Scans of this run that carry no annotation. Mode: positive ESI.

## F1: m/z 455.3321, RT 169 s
302.877[1]
455.336[100]

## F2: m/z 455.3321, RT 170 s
455.337[100]
455.470[1]
455.816[1]

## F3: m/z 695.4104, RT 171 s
57.070[1]
163.116[2]
208.078[3]
219.177[1]
223.126[4]
241.082[4]
317.172[2]
379.237[1]
500.180[1]
612.157[1]
639.359[1]
691.507[1]
695.415[100]

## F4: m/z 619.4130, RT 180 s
155.107[2]
175.124[3]
186.028[1]
420.984[1]
436.238[2]
458.212[3]
509.609[2]
564.341[1]
601.471[1]
602.517[2]
603.398[2]
604.401[2]
616.368[1]
616.936[1]
617.674[1]
619.418[100]

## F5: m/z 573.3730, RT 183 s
359.206[6]
436.303[3]
557.409[9]
573.379[100]

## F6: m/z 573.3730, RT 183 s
105.074[7]
109.096[4]
220.182[10]
250.209[17]
263.120[19]
313.285[5]
317.021[11]
320.252[8]
335.193[2]
340.274[6]
362.233[11]
432.281[9]
470.346[7]
530.395[4]
530.456[8]
573.372[100]

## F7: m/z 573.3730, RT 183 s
57.066[69]
83.081[13]
105.067[100]
125.028[13]
138.133[41]
161.867[4]
228.939[3]
295.073[16]
315.165[18]
361.261[29]
515.301[14]

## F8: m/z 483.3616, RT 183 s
83.088[7]
177.097[7]
191.093[6]
208.179[2]
313.278[9]
370.349[5]
435.221[5]
465.373[3]
469.432[3]
481.397[3]
483.365[100]

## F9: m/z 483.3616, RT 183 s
89.056[5]
215.202[4]
231.134[2]
283.178[6]
285.202[3]
340.270[8]
387.654[2]
441.802[2]
483.365[100]

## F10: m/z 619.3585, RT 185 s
522.292[2]
604.785[2]
617.400[6]
619.357[100]

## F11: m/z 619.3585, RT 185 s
177.106[2]
185.118[11]
250.130[2]
252.239[3]
334.162[4]
367.420[3]
605.261[4]
606.316[1]
619.358[100]

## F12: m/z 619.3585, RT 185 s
99.040[17]
109.102[21]
121.062[18]
124.107[16]
175.808[38]
239.120[7]
282.271[6]
391.142[27]
391.208[7]
392.173[6]
392.200[4]
422.235[3]
423.241[13]
499.306[7]
513.295[7]
619.363[100]

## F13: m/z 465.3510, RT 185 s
81.067[5]
89.061[3]
319.298[1]
335.267[2]
421.369[2]
422.369[2]
450.373[2]
451.380[1]
465.354[100]

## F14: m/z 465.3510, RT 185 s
86.055[4]
89.058[12]
133.082[7]
163.111[3]
195.125[2]
237.844[2]
239.149[7]
342.331[1]
353.251[3]
465.354[100]

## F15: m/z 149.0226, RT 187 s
66.042[7]
93.036[2]
121.030[11]
149.025[100]

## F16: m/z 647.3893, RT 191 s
69.033[7]
99.040[4]
107.966[2]
111.052[4]
317.172[4]
337.233[2]
435.297[3]
517.348[1]
527.331[13]
557.501[3]
587.662[1]
647.393[100]

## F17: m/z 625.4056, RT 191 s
79.053[6]
103.051[6]
105.070[100]
106.077[2]
117.093[11]
129.062[5]
223.165[4]
330.259[3]
347.218[5]
385.306[3]
394.113[6]
449.472[4]
519.344[3]
608.464[2]
611.516[10]
622.618[4]
625.404[84]

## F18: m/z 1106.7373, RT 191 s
257.957[3]
375.724[1]
502.285[1]
512.535[1]
655.637[1]
683.890[1]
822.839[1]
1066.213[2]
1088.538[1]
1100.595[1]
1102.983[1]
1103.663[1]
1106.743[100]

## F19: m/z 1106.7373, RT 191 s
53.950[3]
175.133[1]
320.911[1]
486.150[1]
517.195[1]
536.297[3]
577.322[6]
578.319[1]
600.480[1]
639.321[1]
663.909[1]
814.582[1]
816.571[1]
821.479[1]
828.579[2]
839.454[1]
895.625[1]
953.603[1]
960.935[2]
961.671[1]
1106.741[100]

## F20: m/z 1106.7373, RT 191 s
83.088[2]
89.061[8]
99.084[3]
99.122[2]
115.110[3]
117.087[4]
141.856[2]
157.001[4]
237.136[3]
252.065[3]
319.174[3]
565.421[3]
711.371[3]
911.162[2]
913.649[2]
939.592[2]
959.684[5]
971.573[2]
1071.469[2]
1088.710[2]
1099.047[2]
1106.744[100]

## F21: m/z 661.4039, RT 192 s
349.154[4]
608.386[2]
661.407[100]

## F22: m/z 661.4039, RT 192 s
69.035[2]
70.073[5]
85.105[3]
121.059[3]
310.286[9]
317.164[4]
319.790[2]
351.139[2]
391.145[5]
392.145[2]
439.197[9]
477.355[7]
504.379[2]
601.454[2]
661.405[100]

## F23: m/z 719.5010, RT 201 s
435.232[35]
436.236[8]
437.235[2]
440.444[1]
441.295[5]
714.847[1]
719.505[100]

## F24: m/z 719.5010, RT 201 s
267.190[2]
322.193[3]
349.251[6]
435.234[100]
436.237[23]
437.240[4]
706.457[2]
719.508[60]

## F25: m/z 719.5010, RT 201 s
179.064[2]
183.065[2]
193.119[4]
379.170[3]
435.234[100]
436.238[22]
437.253[7]

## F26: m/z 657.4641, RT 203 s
281.257[1]
330.127[1]
601.397[1]
657.469[100]

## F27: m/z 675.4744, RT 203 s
133.994[1]
193.117[2]
391.206[20]
392.219[4]
393.207[1]
409.212[3]
469.357[1]
490.178[1]
542.261[1]
591.439[1]
617.472[5]
618.468[1]
635.487[1]
658.431[2]
673.422[1]
675.480[100]

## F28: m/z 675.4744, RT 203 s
89.056[3]
391.205[100]
392.210[29]
675.479[69]

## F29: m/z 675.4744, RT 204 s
85.101[2]
179.100[3]
193.118[2]
221.188[4]
277.180[4]
279.121[2]
335.137[2]
391.209[100]
392.210[24]
393.224[3]
409.216[6]

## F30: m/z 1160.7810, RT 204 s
524.864[3]
536.296[4]
654.497[3]
945.335[1]
968.709[4]
1039.688[2]
1153.055[2]
1153.900[2]
1154.902[1]
1160.786[100]

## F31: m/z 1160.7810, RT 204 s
115.077[2]
116.936[1]
313.271[1]
420.288[1]
536.297[2]
691.435[1]
870.616[2]
905.492[2]
912.445[2]
914.640[2]
1042.823[4]
1067.277[4]
1083.807[1]
1116.782[1]
1160.789[100]

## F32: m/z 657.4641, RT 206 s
158.102[2]
317.169[4]
459.284[4]
518.665[1]
560.877[2]
654.680[1]
655.514[1]
655.580[2]
657.467[100]

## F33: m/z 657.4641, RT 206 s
133.084[3]
187.113[3]
259.167[2]
317.177[9]
317.231[4]
318.180[2]
329.311[3]
373.193[2]
419.037[3]
459.276[1]
468.391[1]
496.490[1]
538.492[1]
601.396[2]
601.548[1]
616.459[3]
642.532[3]
654.367[1]
657.469[100]

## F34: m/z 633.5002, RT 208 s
89.063[1]
322.243[1]
512.018[1]
557.980[1]
633.504[100]

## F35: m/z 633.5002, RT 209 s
193.122[2]
231.114[3]
267.190[1]
341.309[2]
367.378[1]
522.556[1]
573.499[1]
607.238[2]
629.383[1]
629.661[1]
630.312[1]
633.508[100]

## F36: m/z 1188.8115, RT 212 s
683.369[1]
693.355[1]
1120.402[1]
1182.061[1]
1182.465[1]
1184.309[1]
1188.822[100]

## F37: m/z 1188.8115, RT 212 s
101.094[1]
150.060[1]
312.299[2]
492.261[2]
495.519[1]
796.460[1]
802.482[1]
896.711[1]
924.679[1]
942.679[1]
974.647[1]
1041.743[2]
1165.286[1]
1184.730[1]
1184.773[1]
1184.999[1]
1188.820[100]

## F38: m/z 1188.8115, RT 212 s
72.086[2]
81.032[1]
87.041[3]
101.094[2]
116.079[3]
360.184[2]
399.361[2]
502.262[2]
536.286[1]
691.388[2]
853.468[1]
899.637[2]
931.522[2]
1041.766[1]
1042.737[1]
1053.976[1]
1135.966[1]
1143.997[1]
1144.783[1]
1170.794[1]
1183.621[1]
1188.817[100]

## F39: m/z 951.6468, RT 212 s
133.088[1]
694.483[1]
695.407[6]
696.407[1]
697.466[1]
948.292[1]
951.652[100]

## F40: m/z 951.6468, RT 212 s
87.044[1]
88.045[2]
147.101[1]
159.113[1]
219.177[1]
261.169[1]
277.006[1]
284.701[2]
313.267[1]
410.288[1]
411.292[1]
429.278[1]
639.349[1]
695.409[17]
696.417[7]
697.406[1]
698.408[2]
724.728[1]
758.619[1]
817.470[1]
946.773[1]
951.651[100]

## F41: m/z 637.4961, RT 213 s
133.086[13]
408.339[8]
477.392[5]
595.349[6]
632.788[5]
637.496[100]

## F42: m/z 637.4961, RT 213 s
111.040[5]
117.086[17]
221.132[3]
311.298[5]
341.308[7]
451.360[12]
517.448[3]
551.010[3]
637.497[100]

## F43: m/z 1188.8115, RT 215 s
451.221[1]
688.011[1]
1041.765[2]
1069.922[1]
1136.606[2]
1147.556[1]
1148.517[1]
1182.121[1]
1183.074[1]
1188.818[100]

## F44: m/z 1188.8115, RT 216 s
117.087[5]
831.609[2]
867.697[3]
880.638[1]
950.966[1]
1031.845[1]
1170.822[3]
1181.300[1]
1182.418[1]
1183.203[1]
1183.750[1]
1184.381[1]
1188.818[100]

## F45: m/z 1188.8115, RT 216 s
59.049[5]
177.114[3]
365.830[3]
471.029[2]
529.203[1]
542.328[2]
590.541[2]
673.441[2]
728.552[1]
838.470[2]
906.472[4]
995.736[2]
996.728[2]
1041.765[1]
1042.736[1]
1049.604[3]
1137.270[1]
1146.632[3]
1183.822[1]
1186.595[1]
1187.101[3]
1188.817[100]

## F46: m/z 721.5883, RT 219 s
413.268[2]
716.978[1]
721.594[100]

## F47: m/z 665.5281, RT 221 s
117.055[3]
283.278[1]
312.293[1]
511.580[1]
559.500[1]
665.532[100]

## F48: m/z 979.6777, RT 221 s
57.030[1]
695.408[22]
696.415[7]
697.417[1]
698.410[1]
713.420[1]
714.434[1]
715.414[1]
975.802[1]
976.472[1]
979.684[100]

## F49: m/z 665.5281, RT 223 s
551.416[1]
647.521[1]
665.532[100]

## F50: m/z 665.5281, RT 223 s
71.085[2]
97.099[1]
283.263[1]
311.299[2]
311.334[1]
327.084[2]
329.662[1]
384.148[1]
389.135[2]
439.199[1]
440.227[1]
441.207[1]
442.218[2]
496.259[2]
497.265[2]
560.351[1]
658.406[1]
665.532[100]

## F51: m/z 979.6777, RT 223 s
695.415[8]
696.411[2]
714.417[3]
974.215[1]
979.681[100]

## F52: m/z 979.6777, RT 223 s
238.098[4]
539.243[3]
694.392[2]
695.405[19]
695.898[2]
696.426[7]
714.407[3]
950.968[1]
979.684[100]

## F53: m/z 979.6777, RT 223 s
83.050[5]
477.521[2]
694.401[3]
695.410[100]
696.411[38]
697.411[11]
714.414[3]
979.677[23]

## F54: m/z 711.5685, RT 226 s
708.982[1]
711.572[100]

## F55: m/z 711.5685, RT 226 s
124.048[3]
427.303[3]
554.326[3]
711.571[100]

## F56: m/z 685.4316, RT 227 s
683.464[1]
685.437[100]

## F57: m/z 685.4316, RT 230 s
87.049[4]
91.055[6]
133.086[12]
237.216[11]
245.954[12]
414.723[18]
685.441[100]

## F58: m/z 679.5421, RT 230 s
429.219[1]
675.803[1]
679.549[100]

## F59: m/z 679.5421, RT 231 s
410.285[2]
511.233[1]
676.370[1]
677.972[1]
679.549[100]

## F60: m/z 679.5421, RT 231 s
381.287[2]
395.269[1]
425.288[4]
431.196[1]
676.415[1]
676.861[1]
679.550[100]

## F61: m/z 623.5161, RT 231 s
127.145[23]
196.127[20]
253.145[8]
285.231[18]
511.236[10]
567.314[4]
623.523[100]

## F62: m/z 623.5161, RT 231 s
154.085[23]
158.966[28]
313.266[18]
337.965[7]
342.307[7]
492.363[24]
568.319[17]
609.265[13]
623.525[100]

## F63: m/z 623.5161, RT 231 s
91.056[15]
95.085[32]
109.097[6]
124.118[14]
124.990[21]
240.288[20]
360.092[7]
456.258[12]
519.258[21]
623.515[100]

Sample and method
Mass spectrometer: Agilent QTOF
Study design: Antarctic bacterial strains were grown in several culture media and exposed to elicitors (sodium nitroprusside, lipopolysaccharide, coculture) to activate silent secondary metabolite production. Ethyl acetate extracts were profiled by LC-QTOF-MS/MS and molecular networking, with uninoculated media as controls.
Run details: run type: medium control; medium: ISP4
Title: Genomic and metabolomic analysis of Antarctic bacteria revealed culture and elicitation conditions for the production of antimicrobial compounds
